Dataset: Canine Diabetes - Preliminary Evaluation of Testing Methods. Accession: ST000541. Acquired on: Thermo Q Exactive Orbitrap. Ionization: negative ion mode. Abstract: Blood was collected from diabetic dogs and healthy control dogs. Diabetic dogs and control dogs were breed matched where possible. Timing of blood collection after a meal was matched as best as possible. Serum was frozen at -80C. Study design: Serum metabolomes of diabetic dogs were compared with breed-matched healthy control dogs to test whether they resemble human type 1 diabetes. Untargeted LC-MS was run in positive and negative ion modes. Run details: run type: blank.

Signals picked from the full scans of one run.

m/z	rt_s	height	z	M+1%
208.0381	1023	4.7e4	-	-
151.0389	1023	4.6e4	-	-
234.0536	1023	4.5e4	-	-
206.0352	1023	4.5e4	-	-
100.0063	1023	4.4e4	-	-
208.0266	1023	4.0e4	-	-
198.0308	1023	3.6e4	-	-
217.0517	1023	3.5e4	-	-
183.0189	1023	3.4e4	-	-
248.0691	1023	3.2e4	-	-
221.0695	1023	3.1e4	-	-
137.0356	1023	1.4e5	-	-
195.0675	1023	1.2e5	-	-
193.0269	1023	1.2e5	-	-
148.9448	1023	1.0e5	-	-
94.0294	1023	7.4e4	-	-
219.0425	1023	6.7e4	-	-
211.0626	1023	5.8e4	-	-
147.0559	1023	5.7e4	-	-
222.0785	1023	5.6e4	-	-
232.0629	1023	5.0e4	-	-
220.0506	1023	4.3e4	-	-
173.0230	1023	4.2e4	-	-
222.0424	1023	4.1e4	-	-
152.0380	1023	3.8e4	-	-
223.0623	1023	3.4e4	-	-
245.0582	1023	3.4e4	-	-
234.0785	1023	3.3e4	-	-
220.0381	1023	3.0e4	-	-
162.9825	1023	2.7e4	-	-
151.0178	1024	1.3e5	-	-
149.0357	1024	9.1e4	-	-
122.0122	1024	7.8e4	-	-
198.0540	1024	4.6e4	-	-
111.9374	1024	4.3e4	-	-
190.0410	1024	4.0e4	-	-
92.0011	1024	3.7e4	-	-
234.0658	1024	3.2e4	-	-
207.0554	1024	9.8e4	-	-
107.9415	1024	7.6e4	-	-
